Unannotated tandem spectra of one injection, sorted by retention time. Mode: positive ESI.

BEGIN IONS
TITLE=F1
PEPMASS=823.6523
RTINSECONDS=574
146.9778 7
184.0711 84
185.0741 14
206.0527 8
283.9933 5
305.9778 19
306.9828 9
337.2774 6
390.4094 5
423.3236 100
424.3272 43
425.3177 10
441.3289 24
442.3344 9
464.3446 8
639.4941 10
640.5004 6
641.5101 12
763.4828 7
765.4934 8
766.5031 5
819.6200 5
END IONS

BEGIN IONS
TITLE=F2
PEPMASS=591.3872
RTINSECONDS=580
107.0778 13
109.0991 12
141.0998 10
176.9901 12
278.2603 11
310.1945 11
311.3061 10
318.2814 13
337.2233 13
423.3143 13
479.2560 30
479.6615 12
480.2706 12
521.1133 11
530.3745 11
573.4559 10
577.4376 10
588.4521 11
588.5074 10
588.5575 19
589.3947 12
591.3870 100
END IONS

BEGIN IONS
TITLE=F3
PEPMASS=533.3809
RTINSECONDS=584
71.8854 14
79.0489 13
109.0969 11
149.1283 10
184.0730 14
189.1319 11
195.0950 11
221.1097 10
222.8851 12
223.1285 10
227.1192 10
230.1478 10
251.1242 20
270.2182 10
284.2675 10
293.1504 10
339.2887 16
378.2963 10
475.4259 10
491.3688 13
520.5182 9
533.3809 100
END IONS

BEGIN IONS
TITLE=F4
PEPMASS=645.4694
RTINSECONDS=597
68.9841 23
76.9072 18
177.1250 17
184.1082 16
215.1776 18
220.1368 16
228.0971 18
231.1394 18
260.2060 17
264.3169 19
329.1537 19
333.2054 20
351.2375 16
397.2783 18
471.4427 17
535.3722 17
587.3918 23
626.4711 20
629.4698 20
643.5278 25
643.5720 19
645.4689 100
END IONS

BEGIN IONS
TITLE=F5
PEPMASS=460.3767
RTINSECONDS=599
102.0913 9
117.0656 14
120.0570 15
126.0837 11
154.0776 11
165.0239 9
189.1104 8
236.0464 10
299.0412 9
319.2934 9
348.3010 8
375.3469 12
387.1184 9
389.3118 9
394.3602 8
397.4690 8
399.3299 11
418.0148 10
418.3252 47
419.3337 22
432.4142 11
460.3781 100
END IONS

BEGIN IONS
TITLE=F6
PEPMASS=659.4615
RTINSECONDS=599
106.0457 15
123.1148 17
132.0958 17
135.9088 15
149.1311 14
225.2184 13
243.2284 13
265.1226 18
268.0990 14
337.2603 13
341.3063 18
349.2072 20
405.2266 21
417.2673 22
465.3305 14
483.3786 14
516.3578 20
577.4479 20
578.4850 14
655.5519 14
657.1589 13
659.4608 100
END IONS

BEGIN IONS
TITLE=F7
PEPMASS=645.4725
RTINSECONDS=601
52.8973 15
95.1296 12
177.1622 14
179.1069 12
217.1974 11
251.1193 12
270.2513 14
282.1437 11
299.1441 12
311.2495 12
333.2129 12
339.2819 17
350.2325 13
361.2324 12
433.3276 15
435.8557 12
475.3138 13
482.4657 11
504.3935 27
517.3492 11
636.6172 14
645.4650 100
END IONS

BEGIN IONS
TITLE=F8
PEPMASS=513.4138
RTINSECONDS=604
85.0959 7
86.0891 8
105.0654 9
109.0993 11
120.0788 8
123.0884 8
147.1182 9
149.1263 10
153.0923 10
179.1258 8
186.1181 8
198.1385 9
215.0789 15
266.2827 8
276.2319 7
297.1263 9
360.2852 9
448.0880 10
451.3170 7
510.3161 8
511.3854 7
513.4133 100
END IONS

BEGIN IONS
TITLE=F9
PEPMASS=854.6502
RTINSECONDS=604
179.0699 22
184.0717 37
185.0755 17
213.1301 18
285.9297 19
304.1575 20
348.1429 29
349.1477 20
360.1906 22
542.4808 18
666.4923 21
667.4673 19
668.5801 19
673.5618 21
725.5289 20
725.5596 28
726.5627 21
748.6917 19
788.5241 18
792.5825 26
795.6154 22
854.6434 100
END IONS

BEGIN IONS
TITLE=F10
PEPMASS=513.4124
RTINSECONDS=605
149.0923 9
149.1432 8
151.1284 8
163.1091 6
163.1447 8
165.8779 6
201.0918 8
205.1015 7
213.0807 6
233.1478 6
240.1535 7
249.1420 6
255.2504 7
256.1404 6
290.1298 8
299.0240 7
305.2955 8
398.2740 7
436.3667 6
463.2186 6
511.8078 6
513.4135 100
END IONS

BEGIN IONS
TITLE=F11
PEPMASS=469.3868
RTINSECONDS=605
136.8816 5
153.0578 5
175.1151 7
184.0654 6
227.2126 4
242.2838 5
252.2801 7
264.1848 4
264.2624 7
266.9448 6
284.1743 4
290.0417 4
308.3318 6
322.3377 6
386.3992 4
406.3398 4
410.2279 4
421.3297 4
422.1910 4
431.2494 5
467.4509 5
469.3871 100
END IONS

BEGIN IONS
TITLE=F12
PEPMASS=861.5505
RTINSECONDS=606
149.0542 14
184.0704 26
415.1770 77
416.1761 38
417.1813 14
471.2380 100
472.2431 15
527.2983 76
528.3053 28
529.3120 15
563.2347 15
581.2359 26
582.2330 15
619.2902 22
637.3024 35
675.3326 27
725.5621 13
725.5993 12
731.4209 21
732.4061 23
858.5325 24
859.5731 13
END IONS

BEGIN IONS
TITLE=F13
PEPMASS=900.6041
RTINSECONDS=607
97.9126 10
184.0722 18
207.9981 15
219.1732 16
220.1751 11
233.1292 15
242.2803 11
309.2988 12
311.1054 13
353.2221 11
411.2101 11
551.5157 11
641.6068 12
661.4861 13
681.4539 13
833.6637 12
836.1680 11
837.6864 11
841.8856 10
859.4291 12
897.6753 15
900.6017 100
END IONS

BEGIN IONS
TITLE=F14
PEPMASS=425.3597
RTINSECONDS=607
117.0632 10
130.0247 11
130.1538 9
151.9062 8
159.1121 5
167.0985 9
212.0340 4
222.1053 6
264.2682 6
265.1059 4
265.2710 6
300.1830 6
310.1278 6
318.3026 11
335.1639 4
367.2070 7
367.3480 4
381.1685 8
384.1977 9
410.3035 4
422.3862 6
425.3589 100
END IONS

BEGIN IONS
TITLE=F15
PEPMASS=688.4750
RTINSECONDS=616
101.1214 11
166.0570 11
190.0979 12
216.0271 12
223.0973 17
234.1412 14
244.1295 13
251.0903 66
252.0925 11
269.1018 52
308.1475 20
325.1596 24
459.2662 11
520.2877 13
610.4572 12
628.4561 32
629.4496 18
631.4161 14
685.6226 11
686.4653 19
686.5886 12
688.4773 100
END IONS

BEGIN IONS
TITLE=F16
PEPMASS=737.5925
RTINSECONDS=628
109.0639 10
163.0728 17
181.0477 33
181.0811 15
184.0719 22
191.0651 24
207.0618 11
209.0781 15
209.1036 11
235.0602 33
239.2363 10
242.2828 12
253.0693 100
254.0753 23
270.9675 11
271.0869 11
313.2715 14
553.5490 11
599.5007 35
600.5081 14
673.5089 10
734.4800 18
END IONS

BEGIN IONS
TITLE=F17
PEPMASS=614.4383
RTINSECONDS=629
101.0594 7
118.0829 7
192.0052 6
195.1360 5
213.2401 6
249.1731 5
284.2645 5
310.2997 5
314.2812 5
319.2754 6
357.3176 6
372.1815 5
390.1903 11
502.3138 25
503.3104 6
504.3248 6
516.3323 6
569.5737 6
571.5917 5
612.5943 5
612.6411 6
614.4390 100
END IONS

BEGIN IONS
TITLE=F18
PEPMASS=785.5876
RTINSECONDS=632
146.9755 7
184.0712 100
184.1077 5
185.0740 6
253.0714 10
319.2116 5
533.3259 4
542.4996 5
575.5005 6
576.3735 3
576.5026 5
598.4890 6
599.4968 9
667.4781 4
722.4726 5
722.5378 3
723.4926 5
725.5618 5
726.5561 4
781.5511 10
782.5649 6
785.5880 15
END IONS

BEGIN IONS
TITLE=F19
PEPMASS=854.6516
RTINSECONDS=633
118.0851 10
124.0871 13
213.1472 11
225.0750 13
251.0940 9
253.0700 9
254.0741 11
258.1501 11
260.1099 11
294.2443 9
348.1426 12
349.1413 14
599.4835 12
611.4768 9
656.5927 9
665.5111 9
782.5702 9
786.5512 9
794.5928 12
811.0230 9
852.6428 11
854.6489 100
END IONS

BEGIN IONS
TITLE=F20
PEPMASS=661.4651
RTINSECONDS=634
124.0854 15
133.0836 17
142.0271 14
157.1076 14
225.0691 14
250.2097 13
281.2896 13
292.1715 13
378.2213 13
384.2489 16
391.3380 13
399.2859 15
405.2275 23
489.3543 28
490.4055 14
502.4829 15
533.3914 14
596.9992 17
658.6095 25
659.5093 18
659.5760 23
661.4619 100
END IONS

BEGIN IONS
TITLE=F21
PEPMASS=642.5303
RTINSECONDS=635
95.0773 28
96.0879 39
101.0514 28
137.0909 26
152.0044 29
175.0702 28
181.0410 37
195.1416 31
209.0812 24
253.0856 26
283.2651 24
293.2092 61
313.2714 100
333.2035 51
339.3881 24
352.2555 26
367.2456 33
471.1841 24
483.3565 29
507.4233 37
508.4223 36
639.5900 26
END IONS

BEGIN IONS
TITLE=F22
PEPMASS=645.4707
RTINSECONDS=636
86.1038 9
109.0909 12
110.0648 9
117.0677 8
169.0833 9
181.0528 10
182.0508 8
193.1226 9
227.1257 9
229.1464 11
253.0683 13
281.1057 9
293.2169 9
313.2718 29
314.2746 15
333.1984 12
335.2190 11
336.3300 9
499.2622 8
643.5239 11
643.6840 10
645.4697 100
END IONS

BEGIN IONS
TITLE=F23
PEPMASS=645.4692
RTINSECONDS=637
90.9685 6
105.0631 6
115.1311 6
119.0779 6
133.0890 7
195.0968 6
207.1044 6
235.0573 6
253.0646 7
282.2768 6
291.9366 6
293.2068 6
313.2406 6
313.2736 8
333.1993 12
335.2249 7
336.2126 6
548.3874 6
643.4354 8
643.4675 6
643.5276 9
645.4674 100
END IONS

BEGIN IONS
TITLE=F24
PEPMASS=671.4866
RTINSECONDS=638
82.0337 4
155.1042 4
157.0925 4
197.1180 4
229.1357 4
265.2581 5
333.2037 6
335.1881 4
335.2172 7
339.2872 16
340.2883 8
341.3058 4
361.2624 4
361.2888 4
372.3100 4
391.2489 6
392.2683 4
489.3487 4
494.3833 4
533.4167 7
669.4549 6
671.4854 100
END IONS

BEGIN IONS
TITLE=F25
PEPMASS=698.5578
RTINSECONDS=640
119.0786 12
123.0440 12
123.1123 13
149.1478 12
175.1305 12
176.0208 12
179.1387 14
184.0715 100
264.2658 19
265.2678 13
283.2563 14
400.1638 13
438.3779 13
491.5056 12
520.4944 18
527.9188 13
533.4688 12
536.5134 12
613.6115 12
695.4814 12
695.6241 13
696.6360 14
END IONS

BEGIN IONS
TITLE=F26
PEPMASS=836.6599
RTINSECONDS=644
101.0659 32
153.0850 15
184.0707 25
239.0919 18
279.0895 15
283.0332 15
296.8148 19
299.0624 16
300.0518 16
355.0721 31
356.0703 32
357.0681 29
360.2403 15
435.2883 15
438.2129 17
489.0468 16
597.4905 16
672.4794 17
722.4863 19
780.5601 23
833.5839 16
836.6631 100
END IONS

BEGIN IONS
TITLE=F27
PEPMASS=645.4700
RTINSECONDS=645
79.0490 10
97.0942 7
101.0654 8
109.0576 7
117.0462 7
149.1334 9
227.1975 10
293.2020 8
298.1891 7
308.1640 8
321.3176 11
333.2001 15
340.2273 7
341.1886 7
448.2979 7
462.3887 7
508.3641 7
519.1006 7
552.9271 8
601.7051 10
643.5956 9
645.4728 100
END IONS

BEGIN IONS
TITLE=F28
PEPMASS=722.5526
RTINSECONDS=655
113.0935 15
120.9647 15
145.0811 15
155.0017 15
184.0739 31
222.1085 16
264.1715 14
290.1599 15
293.2154 26
400.2396 14
418.2744 18
429.3241 16
465.3596 16
542.0894 14
542.4860 100
578.5228 20
607.3938 19
665.6750 17
666.4832 55
720.6334 16
720.6753 15
722.5539 97
END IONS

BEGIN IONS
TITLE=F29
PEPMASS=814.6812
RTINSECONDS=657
80.9427 14
81.0232 14
109.0910 13
176.0951 16
184.0705 100
252.2642 14
253.2662 19
264.2670 75
265.2690 26
339.2970 14
352.3529 14
539.3262 13
616.6019 28
617.6216 22
634.6124 49
664.4818 14
676.5469 16
711.1709 15
759.5526 21
796.6528 16
796.7009 20
812.5500 14
END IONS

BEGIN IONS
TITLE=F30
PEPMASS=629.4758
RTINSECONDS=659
133.0803 14
145.1311 18
147.1135 15
173.1296 15
225.0427 20
239.0553 23
241.0747 18
262.2243 13
278.1384 13
292.2026 14
321.2433 13
346.0533 12
349.2482 13
349.3596 13
437.1898 14
465.4145 15
521.3277 13
544.5326 16
585.3862 15
609.5235 14
627.4634 14
629.4726 100
END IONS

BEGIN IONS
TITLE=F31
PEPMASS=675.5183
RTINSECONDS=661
87.0343 11
89.0563 15
96.0511 10
104.0025 9
144.0697 31
177.1070 11
189.1544 9
195.0976 11
249.1266 12
250.1128 10
275.2649 10
307.2095 10
333.2094 10
337.2316 10
391.2404 12
411.2637 11
533.3771 10
561.4114 12
590.4277 9
614.3522 9
673.5004 32
675.5175 100
END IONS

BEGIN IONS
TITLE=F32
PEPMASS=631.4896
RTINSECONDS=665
115.0695 11
153.1217 14
183.1281 14
183.1467 17
195.0945 12
196.0285 11
214.1817 15
264.2784 13
266.2598 11
282.2774 11
283.1765 17
291.1885 12
296.2597 16
309.2818 15
313.3327 13
319.2242 18
383.1276 14
405.2264 11
449.2413 12
599.6104 15
629.4738 100
631.4893 38
END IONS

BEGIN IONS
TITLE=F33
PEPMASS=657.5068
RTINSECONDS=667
158.9636 14
176.0663 12
184.1385 14
197.0880 13
205.1048 11
283.2842 12
306.3286 13
319.2283 11
321.2044 13
373.0290 10
432.2953 10
441.3522 14
448.1102 10
531.9294 17
585.7714 10
588.5264 13
589.5300 21
612.5852 12
614.5547 10
655.4879 100
655.5370 16
657.5110 60
END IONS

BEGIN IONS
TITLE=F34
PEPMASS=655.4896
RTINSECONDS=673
101.0692 5
178.1289 5
190.1665 5
197.1122 5
205.1949 5
225.1313 5
297.2658 10
306.2749 5
319.2263 5
323.2868 5
325.2448 7
355.2833 5
437.2171 5
450.3617 6
477.2651 6
544.3588 5
590.6423 6
610.5323 5
635.4880 5
652.5840 5
653.9304 7
655.4869 100
END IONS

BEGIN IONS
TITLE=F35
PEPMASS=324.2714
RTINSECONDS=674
98.0011 5
99.0085 13
100.8594 5
104.0021 5
112.0180 10
113.0269 6
119.8585 4
128.0531 7
131.0443 6
137.9018 5
147.0069 5
182.1013 5
210.1392 6
224.1392 7
238.1087 3
253.1136 6
264.9730 3
281.1623 5
287.1705 6
322.1690 5
324.2715 100
END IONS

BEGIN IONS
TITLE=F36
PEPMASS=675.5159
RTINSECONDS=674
109.0989 8
160.1015 9
235.0938 8
259.2061 8
265.1931 7
292.3000 8
297.0808 8
319.2215 10
324.8578 8
333.2122 10
335.2189 15
361.9878 9
367.9690 9
391.2411 7
425.3366 7
521.4753 9
560.5617 9
585.5040 8
589.1074 7
615.4960 16
673.4970 100
675.5135 58
END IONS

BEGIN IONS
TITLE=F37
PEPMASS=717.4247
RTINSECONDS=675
109.0970 9
123.1102 8
184.0690 16
216.9258 8
230.2397 8
265.2552 9
284.9284 8
306.1362 8
363.1605 8
363.2412 8
420.2159 9
497.2813 100
498.2795 20
502.5004 9
515.2817 15
575.5038 25
576.5070 12
591.4651 8
605.6266 8
656.4907 10
657.5029 8
717.4276 33
END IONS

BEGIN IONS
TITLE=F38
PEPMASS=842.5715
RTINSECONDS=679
177.1086 11
184.0709 11
191.0280 10
301.1508 11
313.2012 11
327.1794 10
333.3277 10
364.1720 11
430.9213 10
449.2942 10
515.0214 10
525.3765 10
599.5106 10
624.4508 9
652.5727 10
674.6164 10
744.2888 10
780.5444 12
781.5419 13
782.5429 25
839.5547 10
842.5695 100
END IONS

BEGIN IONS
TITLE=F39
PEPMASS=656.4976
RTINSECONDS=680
134.0696 5
151.0706 13
179.0683 14
180.0690 7
197.0799 15
207.0616 24
208.0976 6
225.0738 100
226.0758 24
243.0827 20
258.1057 5
264.1191 15
318.2199 6
341.3081 5
355.2111 7
373.2267 10
374.2288 7
414.2333 6
432.2329 5
467.3415 5
544.3588 11
546.3740 10
END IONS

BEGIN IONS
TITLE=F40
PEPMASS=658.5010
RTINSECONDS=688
137.0892 6
161.0534 10
179.0675 16
189.0511 6
190.0515 6
197.0784 11
207.0619 15
225.0740 100
226.0803 11
227.0907 7
317.2067 11
337.2003 17
355.2181 9
356.2213 6
489.3481 6
546.3732 13
547.3725 8
549.3408 11
601.4428 11
655.4923 33
656.4950 29
658.5005 40
END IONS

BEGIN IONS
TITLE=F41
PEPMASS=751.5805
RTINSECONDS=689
181.0474 12
184.0689 15
209.0810 9
228.1352 11
235.0559 13
253.0700 54
254.0749 12
271.0747 12
274.1435 11
320.1493 100
321.1533 13
334.1965 11
338.1562 18
339.1608 9
408.2934 9
689.5081 11
710.3843 17
711.3743 11
747.5048 17
747.6010 9
748.5246 17
749.5494 16
END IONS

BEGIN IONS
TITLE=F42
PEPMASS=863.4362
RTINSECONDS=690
119.0812 21
135.0801 11
175.0884 10
206.9586 11
243.0978 10
253.1296 11
281.1392 10
283.0121 10
299.1059 10
396.7311 9
397.1949 12
428.2563 13
480.1882 10
541.2516 10
542.4778 17
598.7968 9
691.4552 10
725.5389 21
735.4610 9
860.6235 12
861.6348 13
863.4351 100
END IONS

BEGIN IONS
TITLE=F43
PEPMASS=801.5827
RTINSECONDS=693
118.1132 17
126.0994 21
146.9814 19
155.1083 17
171.1159 16
184.0701 58
209.0806 22
250.2507 18
307.2471 24
413.0186 22
467.3605 18
483.3917 19
615.5048 17
618.6206 24
657.3830 18
660.4803 17
731.9948 16
745.4762 17
780.7313 17
797.5474 17
799.5649 80
801.5878 100
END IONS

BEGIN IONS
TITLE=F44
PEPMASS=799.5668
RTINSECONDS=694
95.0774 11
105.0633 9
111.0745 11
139.1844 10
169.8494 11
184.0706 14
208.1679 12
264.2624 10
265.2683 10
283.2670 11
293.2192 9
316.2284 11
323.2770 10
475.2754 11
489.3733 10
505.3437 16
506.3511 11
607.4977 9
630.4905 10
797.5237 10
797.6799 11
799.5723 100
END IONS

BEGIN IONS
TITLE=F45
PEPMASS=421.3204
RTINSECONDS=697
107.0554 12
144.0839 9
149.0196 8
169.0715 22
182.0859 11
192.0579 11
196.1011 10
203.0429 10
203.1392 12
211.0822 22
220.0930 9
224.0804 9
231.1248 10
243.2596 9
336.2028 10
336.3632 13
359.3200 10
379.2069 10
403.4162 8
419.2353 9
419.2801 10
421.3197 100
END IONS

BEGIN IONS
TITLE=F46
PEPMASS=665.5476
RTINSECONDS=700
121.0589 13
121.1004 21
139.1446 15
147.1145 16
174.1225 17
175.1335 13
177.1268 14
195.8005 16
202.1236 24
204.1378 45
205.1421 27
238.2536 14
276.1212 100
283.2635 14
287.8083 14
294.1322 49
301.1936 16
369.3620 18
558.3836 17
663.4575 34
663.5237 25
663.6927 17
END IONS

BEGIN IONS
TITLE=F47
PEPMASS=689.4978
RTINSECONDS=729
80.9425 19
103.9981 14
139.1115 19
139.9568 19
163.1418 14
172.1261 14
205.1154 14
210.1105 17
230.1913 15
253.1391 18
263.9517 15
298.9753 16
418.9818 15
422.2187 16
549.4783 26
550.4844 18
578.3622 17
586.8135 14
631.2013 17
686.5374 17
687.5561 26
689.4926 100
END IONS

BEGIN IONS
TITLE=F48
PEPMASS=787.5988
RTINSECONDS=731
117.0850 21
127.0701 27
135.1081 27
184.0697 81
279.0862 48
295.1352 20
313.2646 20
334.1645 21
353.1853 19
377.0047 19
509.3957 19
649.5078 31
663.4570 21
669.6514 21
719.5495 19
725.6079 21
729.6465 20
747.5027 24
784.5745 34
785.5154 22
785.5730 100
787.6081 58
END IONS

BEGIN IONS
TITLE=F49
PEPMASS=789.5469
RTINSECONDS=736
120.9577 6
164.0057 8
184.0720 6
206.1352 6
207.0953 7
278.9362 8
279.0818 16
297.0982 13
317.1642 6
353.1537 6
353.2434 8
617.3906 8
649.5148 14
675.6284 6
677.4236 8
725.5565 7
730.5292 6
785.5959 7
786.4985 6
786.5854 13
787.6747 7
789.5444 100
END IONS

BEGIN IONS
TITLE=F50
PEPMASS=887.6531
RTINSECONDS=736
104.9956 9
118.0824 12
207.9859 9
231.0812 12
260.9752 10
263.0893 9
284.1327 9
309.0916 11
309.2803 10
310.1129 9
325.1366 10
325.6816 12
326.0892 12
410.8783 9
445.2875 9
637.0561 10
675.0912 9
821.6062 9
885.4890 9
885.5745 10
885.6326 21
887.6530 100
END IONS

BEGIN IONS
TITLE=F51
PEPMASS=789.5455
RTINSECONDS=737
97.0979 8
124.0825 10
124.1179 6
184.0716 13
208.1040 10
209.1807 6
216.0706 5
279.0831 8
279.1228 6
297.0945 15
417.1972 6
450.9820 7
588.5479 6
610.4882 7
617.4018 6
725.5658 8
729.5356 16
747.4844 7
785.5947 10
786.5846 17
787.5819 12
789.5495 100
END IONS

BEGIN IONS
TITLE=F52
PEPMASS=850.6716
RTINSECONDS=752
91.1241 13
146.9757 24
206.0531 11
226.9498 13
230.1220 10
280.2667 12
285.9560 11
287.2651 11
297.1051 10
311.9299 13
560.5024 11
668.6168 11
721.4812 15
722.4717 11
726.7219 13
780.5562 14
782.5563 11
795.5912 10
808.0088 11
829.8056 12
846.6070 15
850.6810 100
END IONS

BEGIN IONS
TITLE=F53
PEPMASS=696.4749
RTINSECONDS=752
87.0377 12
124.0892 12
127.0743 10
143.0736 9
184.0650 11
218.9262 7
232.8956 8
237.1498 9
292.8579 8
339.3255 8
364.9669 8
365.1796 9
376.2596 8
411.0811 9
502.4067 9
557.4088 7
560.4993 100
561.5048 65
562.5033 13
599.5415 8
601.5485 10
694.6328 34
END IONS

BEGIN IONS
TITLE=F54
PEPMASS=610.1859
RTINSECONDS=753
147.0613 8
149.0410 13
167.0534 14
221.0835 41
239.0928 45
240.0907 9
266.9972 11
281.0488 12
285.0099 43
286.0109 11
287.0054 9
299.0612 45
300.0638 9
326.9671 11
344.9785 15
355.0710 100
356.0697 50
357.0694 13
373.0830 9
400.9867 11
418.9932 23
419.9943 10
END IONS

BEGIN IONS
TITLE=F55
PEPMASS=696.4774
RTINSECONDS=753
105.0642 6
158.9596 10
165.0980 6
181.0813 8
211.2075 6
232.9082 6
253.0709 6
333.3730 6
410.3972 6
432.7494 6
454.4898 6
521.5043 5
556.0498 6
560.0413 6
560.4459 6
560.5007 100
560.6360 6
561.5052 23
581.3959 6
596.4901 6
640.6118 6
694.6318 14
END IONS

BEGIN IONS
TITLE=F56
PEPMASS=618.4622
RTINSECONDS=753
123.0066 13
189.1707 13
192.9957 10
222.0822 12
227.1918 11
282.8992 11
286.0172 10
290.2755 16
303.0574 12
343.1121 17
357.0627 14
359.0676 14
361.0705 11
368.1456 13
500.4893 11
560.1636 11
560.5048 100
561.5023 29
615.5092 11
615.5646 11
616.1241 11
616.5946 18
END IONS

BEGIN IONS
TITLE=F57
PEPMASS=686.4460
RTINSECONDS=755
117.0827 8
124.0849 9
127.1125 8
147.0481 7
187.1471 8
197.0763 6
239.1070 7
253.2753 6
263.2354 6
265.1612 7
346.1412 7
438.4116 8
464.8924 9
488.4962 7
515.5331 6
560.4995 100
561.5026 37
562.5057 9
571.3351 8
575.4190 12
684.4797 11
684.6982 6
END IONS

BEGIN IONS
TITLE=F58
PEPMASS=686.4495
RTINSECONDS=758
118.0918 20
137.1005 15
139.1330 18
164.0067 18
167.0297 20
186.1101 18
233.0206 18
288.2776 15
292.8078 17
313.1995 17
430.3711 16
475.3669 20
522.0359 17
560.4994 100
561.5039 48
561.6234 21
563.5187 18
616.5122 20
619.5414 20
635.7963 15
663.0176 20
683.5815 23
END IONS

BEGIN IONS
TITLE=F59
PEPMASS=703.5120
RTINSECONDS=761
101.0935 4
106.9957 4
124.9924 5
160.9734 5
183.0581 5
184.0701 49
185.0803 7
186.0747 5
186.0964 5
190.1232 4
207.0592 5
226.9524 5
322.1580 7
350.1608 5
479.2561 7
590.3014 6
591.3887 24
591.4562 5
592.3918 7
634.4981 4
693.0676 4
703.5120 100
END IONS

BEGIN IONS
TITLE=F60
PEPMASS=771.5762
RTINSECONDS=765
98.1039 28
110.0525 30
124.0830 33
161.0822 27
169.1173 27
184.0711 100
232.0750 30
336.2104 28
341.3043 40
414.2930 29
495.3358 32
590.2928 29
628.5435 26
634.4915 28
702.6007 26
703.5098 45
704.6454 30
726.0923 26
768.5613 26
769.5604 37
769.5976 55
771.5858 65
END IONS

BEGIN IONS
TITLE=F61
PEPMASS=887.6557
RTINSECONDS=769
158.9687 12
210.0811 10
230.1364 12
275.0588 10
307.0821 19
308.0860 13
309.0742 10
325.0893 19
326.1059 10
344.2083 10
354.2005 12
377.1882 10
391.2774 11
427.0018 14
501.5010 14
519.3747 10
575.4216 12
755.5566 13
821.4924 12
882.6876 12
884.6140 12
887.6522 100
END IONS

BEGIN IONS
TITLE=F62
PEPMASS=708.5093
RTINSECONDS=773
126.9980 11
164.0009 12
184.0697 15
186.0733 16
213.9223 10
289.1471 10
439.2893 10
495.2625 57
496.2685 29
551.3286 70
551.3911 13
552.3290 36
553.3281 17
607.3884 100
608.3949 36
609.3920 15
663.4542 84
664.4557 48
665.4714 13
704.5201 11
706.5371 14
708.5065 16
END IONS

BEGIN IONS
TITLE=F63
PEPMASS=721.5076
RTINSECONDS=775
184.0658 7
211.1871 3
240.2366 3
283.2943 3
495.2634 8
496.2820 3
542.4909 4
551.3287 11
551.3858 3
552.3343 5
560.4877 4
576.5086 4
577.5205 3
600.1557 3
607.3887 8
608.3947 8
661.6148 3
663.4500 8
666.4806 3
667.4771 3
685.4351 100
686.4290 12
END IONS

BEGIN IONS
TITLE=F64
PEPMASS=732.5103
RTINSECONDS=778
161.0164 10
184.0763 13
185.9935 14
261.2273 12
407.2502 9
437.3600 10
547.2493 11
552.3484 21
560.5026 10
591.4954 10
607.3906 28
607.4392 9
663.4688 12
664.4554 12
686.4373 15
687.4440 100
688.4500 68
689.4692 32
691.8231 10
729.4915 11
729.6539 10
732.5012 10
END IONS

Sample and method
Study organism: Homo sapiens
MS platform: maXis
Preparation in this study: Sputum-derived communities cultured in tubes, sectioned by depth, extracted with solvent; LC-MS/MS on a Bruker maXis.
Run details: material: sputum culture section; treatment: tobramycin
Title: 3D WinCF Tubes
